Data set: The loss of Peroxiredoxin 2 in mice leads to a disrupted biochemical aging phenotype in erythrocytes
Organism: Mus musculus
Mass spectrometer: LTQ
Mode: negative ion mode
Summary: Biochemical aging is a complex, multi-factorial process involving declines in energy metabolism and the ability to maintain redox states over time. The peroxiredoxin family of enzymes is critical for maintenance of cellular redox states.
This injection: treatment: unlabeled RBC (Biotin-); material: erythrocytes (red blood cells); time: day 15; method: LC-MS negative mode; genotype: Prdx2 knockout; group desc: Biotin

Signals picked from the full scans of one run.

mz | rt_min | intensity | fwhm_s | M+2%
432.2 | 3.42 | 9.9e3 | 2 | 29
454.2 | 3.42 | 1.7e3 | 2 | -
343.3 | 3.42 | 1.5e3 | 4 | -
418.1 | 3.42 | 1.4e3 | 5 | -
436.8 | 3.42 | 1.3e3 | 10 | -
328.5 | 3.43 | 3.5e3 | 2 | -
240.2 | 3.43 | 2.5e3 | 5 | -
224.1 | 3.43 | 2.3e3 | 3 | -
418.5 | 3.43 | 2.2e3 | 15 | -
604.0 | 3.43 | 1.5e3 | 4 | -
573.5 | 3.43 | 1.4e3 | 3 | -
300.8 | 3.44 | 2.4e3 | 4 | -
237.1 | 3.44 | 2.2e3 | 4 | -
372.3 | 3.44 | 2.1e3 | 4 | -
396.5 | 3.44 | 1.6e3 | 9 | -
258.3 | 3.44 | 1.4e3 | 5 | -
540.2 | 3.44 | 1.4e3 | 6 | -
144.3 | 3.46 | 5.9e3 | 7 | -
239.0 | 3.46 | 2.5e3 | 3 | -
286.3 | 3.46 | 1.8e3 | 5 | -
474.0 | 3.46 | 1.4e3 | 2 | -
154.2 | 3.46 | 3.2e3 | 5 | -
456.0 | 3.46 | 2.2e3 | 5 | -
823.5 | 3.46 | 2.2e3 | 2 | -
398.7 | 3.46 | 1.7e3 | 5 | -
274.5 | 3.46 | 1.7e3 | 5 | -
347.1 | 3.46 | 1.4e3 | 4 | -
456.5 | 3.47 | 2.0e3 | 3 | -
448.8 | 3.47 | 1.9e3 | 4 | -
344.7 | 3.47 | 1.5e3 | 2 | -
413.9 | 3.47 | 1.3e3 | 3 | -
443.8 | 3.47 | 1.3e3 | 4 | -
265.2 | 3.48 | 1.9e3 | 9 | -
433.7 | 3.48 | 1.4e3 | 6 | -
429.1 | 3.48 | 1.3e3 | 3 | -
434.7 | 3.48 | 1.3e3 | 3 | -
394.0 | 3.49 | 1.6e3 | 3 | -
655.1 | 3.49 | 1.5e3 | 2 | -
250.3 | 3.49 | 2.1e3 | 6 | -
315.1 | 3.49 | 1.9e3 | 12 | -
332.2 | 3.49 | 1.4e3 | 4 | -
417.4 | 3.50 | 2.1e3 | 6 | -
400.5 | 3.50 | 2.0e3 | 4 | -
432.6 | 3.50 | 1.7e3 | 5 | -
884.2 | 3.50 | 1.7e3 | 2 | -
431.3 | 3.50 | 1.4e3 | 5 | -
396.0 | 3.50 | 1.4e3 | 10 | -
606.9 | 3.50 | 1.3e3 | 3 | -
492.2 | 3.50 | 1.3e3 | 4 | -
191.1 | 3.52 | 2.0e3 | 3 | -
518.3 | 3.52 | 1.4e3 | 13 | -
313.2 | 3.52 | 4.4e3 | 3 | -
301.1 | 3.52 | 2.8e3 | 3 | -
456.6 | 3.52 | 1.7e3 | 5 | -
442.6 | 3.52 | 1.5e3 | 11 | -
258.4 | 3.53 | 1.7e3 | 5 | -
345.0 | 3.53 | 1.3e3 | 4 | -
144.3 | 3.54 | 8.9e3 | 12 | -
867.6 | 3.54 | 2.2e3 | 3 | -
194.2 | 3.54 | 2.2e3 | 27 | -
546.6 | 3.54 | 1.5e3 | 4 | -
338.3 | 3.54 | 1.5e3 | 8 | -
490.8 | 3.54 | 1.4e3 | 3 | -
559.8 | 3.54 | 1.4e3 | 5 | -
440.8 | 3.55 | 3.8e3 | 7 | -
476.5 | 3.55 | 2.2e3 | 3 | -
434.4 | 3.55 | 1.7e3 | 4 | -
342.8 | 3.55 | 1.5e3 | 4 | -
202.3 | 3.55 | 4.7e3 | 3 | -
441.4 | 3.55 | 2.9e3 | 4 | -
326.9 | 3.55 | 1.9e3 | 16 | -
953.3 | 3.55 | 1.8e3 | 2 | -
365.2 | 3.56 | 2.4e3 | 4 | -
632.8 | 3.56 | 1.9e3 | 4 | -
452.1 | 3.56 | 1.5e3 | 5 | -
366.1 | 3.56 | 1.4e3 | 2 | -
392.8 | 3.57 | 2.1e3 | 3 | -
309.2 | 3.57 | 1.7e3 | 15 | -
534.5 | 3.57 | 1.5e3 | 9 | -
363.1 | 3.57 | 1.4e3 | 13 | -
325.3 | 3.57 | 1.4e3 | 6 | -
330.8 | 3.58 | 2.4e3 | 5 | -
266.4 | 3.58 | 2.1e3 | 3 | -
620.1 | 3.58 | 2.2e3 | 3 | -
412.6 | 3.58 | 1.7e3 | 18 | -
501.5 | 3.59 | 2.1e3 | 5 | -
492.5 | 3.59 | 2.0e3 | 4 | -
469.1 | 3.60 | 5.6e3 | 2 | -
491.5 | 3.60 | 1.8e3 | 5 | -
411.1 | 3.60 | 1.6e3 | 3 | -
326.3 | 3.60 | 1.5e3 | 3 | -
312.7 | 3.61 | 3.4e3 | 4 | -
298.4 | 3.61 | 2.0e3 | 7 | -
372.1 | 3.61 | 1.9e3 | 7 | -
606.5 | 3.61 | 1.6e3 | 7 | -
484.8 | 3.61 | 1.6e3 | 6 | -
242.1 | 3.61 | 4.5e3 | 5 | -
343.0 | 3.61 | 1.8e3 | 5 | -
398.8 | 3.61 | 1.5e3 | 8 | -
506.1 | 3.61 | 1.4e3 | 5 | -
512.8 | 3.62 | 3.3e3 | 3 | -
266.7 | 3.62 | 2.7e3 | 6 | -
440.3 | 3.62 | 2.3e3 | 9 | -
372.9 | 3.62 | 2.3e3 | 11 | -
418.2 | 3.62 | 2.0e3 | 10 | -
280.4 | 3.62 | 1.8e3 | 9 | -
302.7 | 3.63 | 1.8e3 | 8 | -
451.4 | 3.63 | 1.6e3 | 4 | -
517.2 | 3.63 | 1.4e3 | 2 | -
221.1 | 3.64 | 4.3e3 | 4 | -
224.1 | 3.64 | 3.6e3 | 3 | -
160.4 | 3.64 | 3.3e3 | 5 | -
222.1 | 3.64 | 2.5e3 | 2 | -
433.8 | 3.64 | 2.0e3 | 3 | -
480.6 | 3.64 | 1.8e3 | 8 | -
620.4 | 3.64 | 1.8e3 | 5 | -
449.8 | 3.64 | 1.8e3 | 5 | -
328.0 | 3.64 | 2.9e3 | 6 | -
286.6 | 3.65 | 2.2e3 | 20 | -
272.2 | 3.65 | 1.8e3 | 6 | -
456.9 | 3.65 | 1.5e3 | 5 | -
568.3 | 3.65 | 1.4e3 | 3 | -
325.2 | 3.66 | 6.6e3 | 2 | -
416.9 | 3.66 | 2.0e3 | 6 | -
293.2 | 3.66 | 1.7e3 | 18 | -
518.0 | 3.67 | 1.7e3 | 4 | -
516.5 | 3.68 | 2.0e3 | 6 | -
367.5 | 3.68 | 1.3e3 | 5 | -
342.1 | 3.68 | 2.2e3 | 3 | -
431.3 | 3.68 | 1.8e3 | 3 | -
502.0 | 3.69 | 2.5e3 | 9 | -
339.3 | 3.69 | 2.1e3 | 11 | -
329.8 | 3.69 | 2.1e3 | 2 | -
407.5 | 3.69 | 1.8e3 | 3 | -
450.4 | 3.69 | 1.6e3 | 2 | -
308.5 | 3.69 | 1.5e3 | 3 | -
304.4 | 3.69 | 1.5e3 | 4 | -
315.4 | 3.69 | 1.4e3 | 7 | -
385.1 | 3.70 | 1.6e3 | 2 | -
392.8 | 3.70 | 1.6e3 | 5 | -
618.3 | 3.70 | 1.3e3 | 7 | -
456.3 | 3.71 | 2.6e3 | 11 | -
350.0 | 3.71 | 1.3e3 | 5 | -
358.1 | 3.71 | 2.1e3 | 3 | -
327.3 | 3.71 | 2.1e3 | 6 | -
497.9 | 3.71 | 2.0e3 | 6 | -
442.6 | 3.71 | 1.6e3 | 4 | -
671.8 | 3.71 | 1.5e3 | 2 | -
160.1 | 3.71 | 1.4e3 | 2 | -
267.1 | 3.72 | 2.8e3 | 23 | -
250.2 | 3.72 | 2.5e3 | 16 | -
286.4 | 3.72 | 1.9e3 | 4 | -
358.9 | 3.72 | 1.4e3 | 5 | -
373.6 | 3.73 | 1.9e3 | 8 | -
517.0 | 3.73 | 1.6e3 | 5 | -
392.4 | 3.73 | 1.5e3 | 5 | -
252.2 | 3.74 | 1.5e3 | 4 | -
272.5 | 3.74 | 3.0e3 | 4 | -
328.2 | 3.74 | 2.9e3 | 5 | -
686.5 | 3.74 | 1.4e3 | 3 | -
446.9 | 3.75 | 3.5e3 | 4 | -
448.8 | 3.75 | 1.8e3 | 2 | -
510.0 | 3.75 | 1.4e3 | 3 | -
498.4 | 3.75 | 1.3e3 | 7 | -
446.4 | 3.76 | 2.0e3 | 3 | -
386.7 | 3.77 | 2.3e3 | 2 | -
520.4 | 3.77 | 1.4e3 | 7 | -
349.0 | 3.77 | 1.3e3 | 10 | -
546.5 | 3.77 | 1.3e3 | 4 | -
484.5 | 3.78 | 1.9e3 | 2 | -
669.5 | 3.78 | 1.9e3 | 2 | -
266.2 | 3.78 | 1.8e3 | 7 | -
584.5 | 3.78 | 1.5e3 | 3 | -
301.1 | 3.79 | 6.6e3 | 3 | -
231.1 | 3.79 | 4.0e3 | 10 | -
363.7 | 3.79 | 2.6e3 | 4 | -
400.9 | 3.79 | 2.3e3 | 16 | -
362.7 | 3.79 | 2.1e3 | 5 | -
331.1 | 3.79 | 2.1e3 | 5 | -
611.1 | 3.79 | 1.5e3 | 6 | -
432.6 | 3.79 | 1.5e3 | 9 | -
379.3 | 3.79 | 1.3e3 | 13 | -
423.5 | 3.79 | 1.3e3 | 3 | -
338.7 | 3.79 | 1.3e3 | 7 | -
327.3 | 3.80 | 2.2e3 | 5 | -
417.8 | 3.80 | 1.8e3 | 6 | -
496.7 | 3.80 | 1.6e3 | 3 | -
292.0 | 3.80 | 1.6e3 | 3 | -
454.1 | 3.80 | 1.6e3 | 2 | -
294.5 | 3.80 | 1.4e3 | 4 | -
590.2 | 3.80 | 3.2e3 | 5 | -
300.4 | 3.80 | 2.7e3 | 5 | -
260.2 | 3.80 | 1.5e3 | 2 | -
429.6 | 3.80 | 1.5e3 | 5 | -
374.2 | 3.80 | 1.5e3 | 5 | -
601.5 | 3.80 | 1.5e3 | 4 | -
364.3 | 3.81 | 4.5e3 | 37 | -
204.1 | 3.81 | 3.7e3 | 3 | -
343.9 | 3.81 | 2.3e3 | 5 | -
522.2 | 3.81 | 1.6e3 | 2 | -
